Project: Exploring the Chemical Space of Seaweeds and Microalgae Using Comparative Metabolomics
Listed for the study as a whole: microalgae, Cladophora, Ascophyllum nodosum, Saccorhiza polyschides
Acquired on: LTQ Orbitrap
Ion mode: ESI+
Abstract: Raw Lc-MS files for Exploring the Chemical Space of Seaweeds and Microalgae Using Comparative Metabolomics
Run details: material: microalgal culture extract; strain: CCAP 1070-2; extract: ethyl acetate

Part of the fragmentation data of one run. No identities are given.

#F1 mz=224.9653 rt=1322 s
Mass,Int.
51.901,56
54.941,54
68.925,61
71.890,57
83.049,175
88.989,61
89.878,119
98.984,266
101.092,57
125.000,247
126.854,59
134.030,62
150.998,62
160.976,1000
162.973,976
165.817,65
167.968,60
199.952,92
202.226,125
205.959,96
206.045,525
206.131,91

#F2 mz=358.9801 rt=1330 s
Mass,Int.
88.021,17
89.878,21
116.053,207
152.013,114
161.959,17
175.028,19
195.087,61
195.101,21
195.138,43
199.948,16
202.225,24
205.075,37
205.960,19
206.046,108
207.091,98
229.972,1000
230.976,41
252.988,80
253.060,20
271.965,35
272.054,20
272.062,20
272.288,22
273.052,20
273.818,30
283.035,235
295.226,27
341.232,18

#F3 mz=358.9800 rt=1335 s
Mass,Int.
88.022,25
89.879,23
116.053,250
117.056,20
133.848,13
152.013,116
195.087,28
195.102,15
195.137,29
199.946,17
202.227,17
205.075,41
205.962,20
206.048,91
206.133,16
207.091,104
229.972,1000
230.976,37
252.988,94
253.057,18
264.105,18
271.966,35
273.818,108
283.035,239
284.039,13
284.079,18
295.226,24
313.235,19

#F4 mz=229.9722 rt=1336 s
Mass,Int.
56.047,41
60.037,47
60.960,38
72.913,40
83.049,122
89.878,72
89.985,47
116.053,199
133.126,52
144.990,50
148.118,47
161.958,45
171.027,48
182.823,49
199.948,56
200.212,48
202.225,85
205.963,74
206.048,427
206.133,72
229.972,1000

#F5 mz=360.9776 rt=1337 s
Mass,Int.
88.021,30
89.879,52
116.053,375
117.056,42
152.013,60
154.011,150
195.087,113
195.124,29
195.137,131
199.946,43
202.227,41
205.956,48
206.042,224
206.127,41
207.074,36
209.089,60
229.972,322
230.976,84
231.970,1000
232.974,36
254.986,98
264.104,40
273.819,255
283.035,51
284.038,53
285.033,254
325.999,27
334.871,40

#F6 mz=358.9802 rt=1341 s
Mass,Int.
88.021,28
89.877,21
116.053,265
152.013,124
195.087,36
195.101,18
195.138,38
199.942,19
202.224,21
205.075,37
206.040,94
207.091,86
229.972,1000
230.976,34
252.988,83
253.052,18
265.935,19
271.782,16
271.951,17
271.966,17
272.289,17
272.304,16
272.320,18
273.818,20
283.035,180
284.039,20
284.078,17
295.226,26

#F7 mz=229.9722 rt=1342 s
Mass,Int.
51.934,46
70.050,46
83.049,73
89.879,96
116.052,200
142.036,50
161.957,59
199.945,91
202.175,74
202.226,82
203.772,47
205.960,79
206.046,425
214.791,46
223.217,47
229.972,1000

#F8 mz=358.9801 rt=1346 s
Mass,Int.
88.021,30
89.879,21
116.053,225
152.013,103
171.996,14
181.124,13
195.088,40
195.122,15
195.138,41
202.228,20
205.076,40
206.046,110
206.131,24
207.091,86
229.972,1000
230.976,44
252.988,77
253.053,21
264.106,16
265.955,13
271.964,23
273.725,14
273.819,119
283.035,234
284.039,20
284.078,30
295.226,33
339.256,13

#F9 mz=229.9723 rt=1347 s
Mass,Int.
68.962,54
83.049,99
88.052,61
89.879,81
93.077,63
103.112,52
104.919,54
112.966,60
114.139,59
116.053,124
135.137,55
150.104,56
159.192,54
161.952,93
162.832,67
164.125,59
182.817,65
182.926,65
202.227,124
206.046,505
206.773,75
209.890,61
229.972,1000

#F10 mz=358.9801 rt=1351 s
Mass,Int.
88.021,20
89.879,29
116.053,232
152.013,120
195.088,56
195.101,17
195.123,16
195.137,37
199.940,14
202.227,17
205.076,31
205.959,22
206.045,103
206.131,25
207.091,84
229.972,1000
230.977,33
252.741,14
252.988,78
264.106,16
271.965,35
273.818,117
274.099,14
283.035,214
284.038,26
284.078,18
289.710,16
295.227,18

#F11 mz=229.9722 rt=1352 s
Mass,Int.
52.051,47
53.036,40
59.035,49
60.079,48
75.999,52
83.049,175
84.022,42
89.878,105
91.094,47
106.930,54
116.053,205
122.892,46
150.067,52
161.950,66
162.059,55
173.942,57
176.982,54
202.225,77
205.952,76
206.038,460
206.124,84
221.747,48
229.972,1000

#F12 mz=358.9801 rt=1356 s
Mass,Int.
88.021,24
89.877,25
116.053,200
152.013,133
161.960,20
175.028,16
195.087,73
195.103,19
195.137,62
202.223,25
205.075,40
205.956,20
206.041,121
206.127,23
207.091,86
229.972,1000
230.976,44
252.988,74
264.104,19
271.966,21
272.860,17
273.819,139
283.035,204
284.078,20
295.225,32
313.238,25
340.297,18
341.195,21

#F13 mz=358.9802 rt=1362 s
Mass,Int.
88.021,21
89.878,24
116.053,244
152.013,114
195.087,63
195.101,25
195.138,69
202.225,33
205.075,37
205.956,27
206.042,117
206.127,25
207.091,80
229.972,1000
230.977,32
241.282,19
252.988,83
264.105,25
266.017,16
271.080,17
271.964,29
273.819,142
283.035,203
284.037,20
284.078,24
295.226,20
313.239,25
334.853,19

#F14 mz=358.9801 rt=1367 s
Mass,Int.
87.885,18
89.878,27
116.053,237
152.013,100
161.956,32
195.087,69
195.101,25
195.137,56
202.226,32
205.075,36
205.958,30
206.044,139
206.130,34
207.091,86
229.972,1000
230.977,30
245.958,17
252.988,85
253.056,32
264.104,22
273.818,160
274.101,20
283.035,248
284.079,22
290.872,18
295.226,30
313.237,27
341.196,23

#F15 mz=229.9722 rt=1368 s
Mass,Int.
53.083,62
60.990,67
65.973,67
69.893,57
82.984,55
83.038,68
83.049,115
89.877,121
91.975,64
114.113,74
116.053,238
121.932,62
133.871,69
154.176,70
161.955,102
163.147,65
165.094,62
173.085,64
184.995,62
191.101,73
199.945,100
202.224,123
205.961,130
206.033,135
206.038,158
206.048,480
206.134,78
229.972,1000

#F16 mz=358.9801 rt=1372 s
Mass,Int.
88.021,19
89.878,26
116.053,225
152.013,120
195.087,58
195.101,25
195.137,57
199.950,30
199.972,22
202.225,33
205.077,27
205.953,24
206.038,140
206.124,22
207.091,94
229.972,1000
230.977,47
252.988,98
271.857,20
271.964,25
272.222,21
272.269,22
273.820,30
283.035,238
284.078,18
295.228,23
313.236,33
334.860,24

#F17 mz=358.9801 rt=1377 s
Mass,Int.
88.021,30
89.878,37
116.053,256
152.013,130
161.957,20
195.088,61
195.101,29
195.123,22
195.137,62
202.225,36
205.075,29
205.951,24
206.037,134
207.091,80
229.972,1000
230.977,34
246.285,19
252.988,68
264.104,23
265.974,24
273.819,170
283.035,230
284.079,38
284.760,18
295.226,37
334.862,20
341.230,20
341.264,21

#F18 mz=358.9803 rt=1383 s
Mass,Int.
89.877,38
116.053,236
152.013,141
161.958,25
195.088,76
195.101,30
195.138,57
199.947,29
202.222,38
205.076,42
205.952,35
206.037,151
206.122,29
207.091,118
229.972,1000
230.976,43
252.988,85
253.059,41
265.854,29
265.928,30
272.236,36
273.052,33
273.818,44
283.035,207
284.079,30
295.225,38
302.226,28
313.237,27

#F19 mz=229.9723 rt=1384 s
Mass,Int.
54.982,61
64.033,63
65.884,62
83.049,104
90.995,64
114.840,62
115.918,69
116.053,170
119.851,65
152.021,56
161.930,69
182.114,67
185.233,73
199.951,93
202.224,94
205.956,96
206.042,521
206.128,106
229.972,1000

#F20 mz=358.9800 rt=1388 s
Mass,Int.
116.053,216
133.849,31
152.013,121
195.087,76
195.101,34
195.138,68
197.996,18
199.948,26
202.226,43
205.076,39
205.955,23
206.041,156
206.126,28
207.091,101
229.972,1000
230.977,28
252.310,20
252.988,82
253.060,28
264.105,33
273.818,187
283.035,225
284.078,36
313.234,22
317.815,19
330.828,18
334.868,24
341.233,24

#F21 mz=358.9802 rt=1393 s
Mass,Int.
88.022,29
89.876,34
116.053,234
152.013,138
161.953,33
195.087,73
195.102,38
195.138,64
195.174,21
199.943,25
202.221,35
205.075,28
206.038,173
206.123,33
207.091,85
229.972,1000
230.977,26
234.136,24
252.988,105
253.051,32
273.819,199
283.035,215
284.079,31
295.226,40
321.354,21
339.672,21
341.197,29
341.232,29

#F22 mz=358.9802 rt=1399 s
Mass,Int.
88.021,30
89.875,36
116.053,213
152.013,125
152.072,20
161.946,27
195.087,77
195.102,32
195.137,45
199.932,30
202.218,42
205.076,36
205.956,34
206.042,167
206.128,21
207.091,96
229.972,1000
230.977,28
252.988,88
253.039,27
264.104,26
273.818,207
283.035,195
284.078,36
295.225,58
298.704,23
313.237,26
357.258,53

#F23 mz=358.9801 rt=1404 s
Mass,Int.
88.022,31
89.876,35
116.053,224
133.841,26
152.013,127
190.973,22
195.087,68
195.102,34
195.123,27
195.137,88
199.934,37
202.222,41
205.076,58
205.957,28
206.043,150
207.091,104
229.972,1000
230.976,41
252.988,91
264.104,27
273.818,172
283.035,205
284.077,34
295.225,38
302.191,27
313.235,34
340.293,24
341.231,31

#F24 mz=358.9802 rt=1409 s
Mass,Int.
89.876,35
112.964,24
116.053,258
152.013,127
195.087,48
195.101,52
195.122,28
195.137,95
199.947,23
202.221,36
205.075,39
205.953,44
206.038,188
206.124,33
207.091,96
229.972,1000
230.977,58
252.988,83
253.057,34
264.104,32
265.870,26
273.818,229
283.035,211
284.078,27
295.226,82
313.237,28
341.196,38
357.257,24

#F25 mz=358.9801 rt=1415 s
Mass,Int.
88.021,40
89.876,30
116.053,218
152.013,101
161.952,23
181.864,23
195.087,62
195.101,47
195.138,88
199.943,31
202.222,43
205.076,42
205.950,24
206.036,170
206.123,38
207.091,84
219.046,22
229.972,1000
230.977,31
252.988,80
253.052,34
257.171,21
273.819,208
283.035,209
284.078,41
295.226,53
302.197,23
313.236,39

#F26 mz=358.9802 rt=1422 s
Mass,Int.
89.876,47
116.053,252
124.996,29
152.013,108
161.952,34
168.136,26
195.087,84
195.101,68
195.121,31
195.138,105
199.941,30
202.221,49
206.042,184
206.129,36
207.092,68
229.972,1000
230.976,40
252.989,88
253.051,33
264.105,40
265.907,36
273.818,232
283.035,214
284.079,37
295.224,62
308.030,24
313.238,50
341.234,31

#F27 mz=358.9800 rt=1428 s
Mass,Int.
89.876,43
116.053,222
152.012,151
195.087,90
195.102,32
195.138,87
199.940,28
202.222,56
205.075,41
205.955,36
206.041,197
206.127,36
207.091,72
229.972,1000
230.976,35
252.988,107
253.047,29
261.726,25
264.104,32
271.965,27
273.818,242
283.035,221
284.039,32
284.078,43
291.833,26
295.225,54
325.801,26
341.196,35

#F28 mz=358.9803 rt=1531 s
Mass,Int.
89.878,54
116.053,270
144.093,34
145.915,34
152.013,123
161.939,37
167.963,37
195.087,118
195.101,73
195.138,127
199.925,38
202.225,59
205.948,60
206.035,277
207.091,72
229.973,1000
230.976,77
252.988,103
253.034,56
264.105,49
265.869,36
273.818,324
283.035,229
284.080,58
295.226,46
295.327,34
313.236,46
341.196,70

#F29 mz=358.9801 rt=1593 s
Mass,Int.
89.878,64
116.053,241
133.830,39
133.854,37
150.082,33
152.013,157
160.912,33
161.935,48
195.087,50
195.101,69
195.137,132
198.059,31
201.096,32
202.225,96
206.038,287
207.091,80
210.251,31
224.788,32
229.972,1000
251.302,31
252.989,96
253.022,64
272.004,36
273.819,315
283.035,248
334.888,45
340.356,91
341.197,57

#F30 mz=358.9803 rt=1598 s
Mass,Int.
88.021,36
89.878,66
116.053,237
152.013,95
195.087,93
195.101,62
195.123,34
195.138,81
202.225,68
205.075,46
205.952,63
206.037,252
207.091,76
229.972,1000
230.976,57
252.989,75
253.036,44
264.105,57
273.819,320
283.035,202
284.079,52
295.090,35
295.226,47
308.325,34
313.235,56
321.360,33
326.159,34
340.356,53

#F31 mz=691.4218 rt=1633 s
Mass,Int.
199.950,48
202.172,45
202.220,74
203.176,44
206.027,53
206.034,318
206.120,64
272.131,49
272.209,55
272.291,85
272.714,55
273.022,45
273.819,75
284.081,59
330.407,48
331.688,49
391.284,299
418.291,52
420.220,46
491.754,50
498.722,56
508.236,45
587.834,69
611.888,44
613.390,1000
631.551,50
647.805,113
673.410,261

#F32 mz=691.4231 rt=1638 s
Mass,Int.
201.058,55
202.223,62
206.032,452
206.118,98
253.046,71
264.277,55
265.970,61
273.820,553
273.995,56
284.080,93
285.068,74
303.378,56
326.652,58
356.837,62
382.012,59
391.284,396
416.274,59
440.093,58
472.224,58
473.388,55
477.364,62
508.256,55
525.597,60
561.791,59
590.261,60
613.390,1000
647.794,133
673.412,258

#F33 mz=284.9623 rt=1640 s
Mass,Int.
71.035,13
79.109,12
89.877,23
111.003,13
125.000,128
132.129,14
143.978,16
157.901,13
160.977,135
165.041,12
186.993,246
195.103,26
195.138,47
200.238,13
202.224,33
205.257,13
205.947,23
206.033,109
206.119,21
221.188,12
222.969,1000
248.984,15
253.043,22
261.978,15
264.105,26
266.256,21
267.160,44
273.819,132

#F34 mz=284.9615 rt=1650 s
Mass,Int.
83.049,25
98.984,14
104.102,13
125.000,107
125.827,14
131.977,13
149.923,13
160.840,14
160.976,125
181.083,17
186.992,217
199.938,17
202.073,13
202.224,24
205.946,23
206.031,104
206.117,18
220.262,13
222.101,14
222.170,14
222.968,1000
223.112,16
223.972,23
265.060,14
265.900,18
267.157,26
273.818,126
274.007,15

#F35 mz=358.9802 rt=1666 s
Mass,Int.
89.877,82
116.053,305
150.071,39
152.013,98
172.115,47
195.087,83
195.137,134
199.925,63
202.223,66
205.942,61
206.029,295
206.114,52
207.091,72
229.972,1000
230.190,100
230.977,57
252.988,85
253.031,50
264.104,56
265.919,45
266.932,44
268.299,485
273.819,399
283.035,219
284.079,68
292.820,40
336.650,56
337.350,40

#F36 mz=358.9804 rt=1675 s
Mass,Int.
89.877,52
116.052,211
141.969,40
152.013,119
172.115,50
195.087,72
195.138,80
199.921,60
202.223,49
205.077,40
205.948,66
206.034,267
206.119,41
207.091,55
229.972,1000
230.190,82
243.817,36
252.988,67
253.026,50
256.071,35
264.103,70
265.865,36
266.042,38
268.299,352
273.819,320
283.035,211
284.080,72
344.335,36

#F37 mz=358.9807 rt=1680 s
Mass,Int.
89.877,70
112.900,43
116.053,246
143.868,39
152.013,76
172.115,51
195.087,67
195.101,62
195.137,115
198.254,48
202.224,59
205.076,44
205.954,49
206.041,292
206.126,56
207.091,103
229.972,1000
230.190,74
252.988,67
265.957,45
268.299,366
273.819,347
283.036,154
284.078,79
288.923,39
291.103,46
295.225,58
341.231,46

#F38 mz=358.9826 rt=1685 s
Mass,Int.
116.053,250
133.830,51
152.013,122
161.935,49
172.115,65
189.967,40
195.087,68
195.101,60
195.137,90
199.920,76
202.225,80
205.942,42
205.951,40
206.036,286
207.091,85
229.973,1000
230.190,49
252.989,99
253.024,54
265.823,49
268.299,267
271.931,41
272.231,45
273.051,64
273.818,81
283.035,163
284.078,57
295.224,44

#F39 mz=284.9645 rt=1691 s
Mass,Int.
65.037,17
89.877,29
111.073,19
125.000,144
130.138,17
136.038,15
160.976,141
164.113,15
166.840,16
186.992,284
199.919,18
202.223,32
205.945,27
206.031,135
206.117,26
208.907,15
222.968,1000
223.114,21
223.973,18
253.026,15
254.009,16
264.103,19
265.853,20
267.159,43
267.210,40
271.226,116
273.171,19
273.819,154

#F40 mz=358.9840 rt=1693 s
Mass,Int.
89.878,56
116.053,263
152.013,130
161.940,74
172.114,52
195.088,77
195.137,126
199.926,56
202.225,74
205.075,54
206.039,318
206.125,57
207.091,72
229.972,1000
230.975,58
252.989,90
253.032,47
268.300,256
272.192,50
272.277,51
272.287,64
272.336,50
272.964,55
273.819,80
283.036,239
284.078,81
295.227,80
334.861,49

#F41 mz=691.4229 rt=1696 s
Mass,Int.
199.929,84
202.224,66
205.954,54
206.030,46
206.039,340
206.125,63
253.036,50
264.104,61
265.891,42
273.819,419
284.078,71
290.957,54
368.721,51
378.460,51
383.696,50
391.282,249
391.318,91
405.715,42
449.840,62
489.381,57
494.529,42
518.801,52
525.179,45
531.091,56
599.304,55
613.387,1000
647.767,114
673.407,188

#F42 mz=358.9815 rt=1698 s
Mass,Int.
89.876,55
96.057,37
111.902,34
111.968,34
116.053,211
152.013,86
161.948,52
195.088,82
195.101,73
195.138,106
199.935,58
205.076,56
205.957,62
206.043,295
206.130,62
207.091,87
229.972,1000
230.189,84
252.989,82
253.043,53
268.299,159
271.184,34
273.818,366
283.035,203
340.356,68
341.196,44
342.838,39

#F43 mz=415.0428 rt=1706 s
Mass,Int.
116.053,273
128.143,195
135.906,61
146.029,59
172.115,989
173.119,75
185.911,58
195.087,108
195.138,182
202.223,116
205.949,57
206.035,466
206.121,92
208.075,258
229.972,1000
252.989,76
253.045,59
263.153,114
265.877,79
273.819,529
273.909,65
284.078,100
286.035,693
312.356,57
339.097,313
385.331,59
397.294,83
413.323,259

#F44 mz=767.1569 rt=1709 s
Mass,Int.
202.225,28
206.036,135
206.121,27
223.109,17
241.919,17
253.050,36
265.891,21
273.818,173
274.105,25
284.080,34
302.347,18
358.979,24
391.283,85
391.320,29
396.438,19
415.041,1000
439.326,19
449.872,24
452.113,18
468.710,23
471.105,54
483.054,20
606.333,23
647.807,33
749.500,25
754.182,22
758.504,17
765.533,55

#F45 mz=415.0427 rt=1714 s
Mass,Int.
116.053,233
128.143,150
161.944,72
172.115,949
173.118,123
195.086,77
195.101,66
195.137,150
199.932,72
202.222,82
205.956,86
206.041,385
206.127,76
208.075,222
229.972,1000
252.987,77
253.038,76
263.153,85
272.103,70
272.290,64
272.320,70
273.053,79
273.076,63
273.818,71
286.035,713
339.097,316
397.295,74
413.323,310

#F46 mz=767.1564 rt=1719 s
Mass,Int.
202.174,19
202.225,27
205.956,23
206.042,133
206.129,24
265.939,21
273.819,170
284.079,34
338.017,18
391.283,93
391.317,41
415.041,1000
449.860,18
471.104,58
502.503,18
544.901,17
557.093,17
561.715,17
575.839,20
593.908,19
616.783,20
647.800,29
651.255,19
657.364,16
717.449,19
749.503,35
750.507,22
765.534,54

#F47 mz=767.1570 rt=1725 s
Mass,Int.
202.224,25
205.958,26
206.044,139
206.130,22
273.819,156
276.206,19
284.079,37
318.696,24
334.992,18
388.945,21
391.284,71
391.318,23
415.042,1000
449.864,25
450.038,18
459.804,20
471.104,56
473.067,20
490.118,19
507.679,20
543.857,20
622.303,19
647.798,36
664.587,20
693.961,22
749.506,27
753.727,25
765.530,44

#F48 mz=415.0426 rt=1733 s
Mass,Int.
116.053,213
122.849,61
128.143,230
161.953,65
162.141,59
172.115,1000
195.101,78
195.122,73
195.138,172
202.223,117
203.790,59
205.952,98
206.038,413
206.124,78
208.075,155
229.972,909
252.988,95
263.102,55
263.153,116
273.819,486
284.078,75
286.034,725
287.037,69
321.356,58
339.098,276
361.396,59
397.307,86
413.322,477

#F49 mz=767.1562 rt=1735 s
Mass,Int.
205.951,25
206.037,137
206.122,31
248.967,17
264.104,23
273.818,165
283.164,18
284.078,24
301.902,17
307.941,16
314.060,18
338.230,18
369.993,16
373.088,19
391.281,69
396.813,23
410.660,18
415.041,1000
471.104,62
548.425,17
555.342,20
568.060,16
571.284,17
604.361,17
647.827,34
745.861,23
749.501,37
765.539,32

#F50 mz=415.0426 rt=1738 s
Mass,Int.
116.053,280
128.143,169
142.829,50
156.101,50
172.115,909
195.087,68
195.101,61
195.136,81
202.220,75
205.953,79
206.040,396
206.127,111
208.075,189
229.972,1000
252.989,100
253.062,74
263.154,142
264.105,73
273.819,497
284.020,59
286.035,601
299.268,50
302.188,58
332.135,58
339.098,281
397.314,81
400.731,53
413.322,557

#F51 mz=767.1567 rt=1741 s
Mass,Int.
202.222,39
206.034,169
206.121,32
253.961,17
264.105,33
273.057,22
273.819,195
284.079,35
293.837,24
350.246,19
359.763,22
363.144,18
373.153,20
375.963,18
391.282,100
391.314,21
415.041,1000
471.102,41
476.253,19
566.299,21
647.829,40
737.662,24
749.498,33
763.089,22
765.529,34
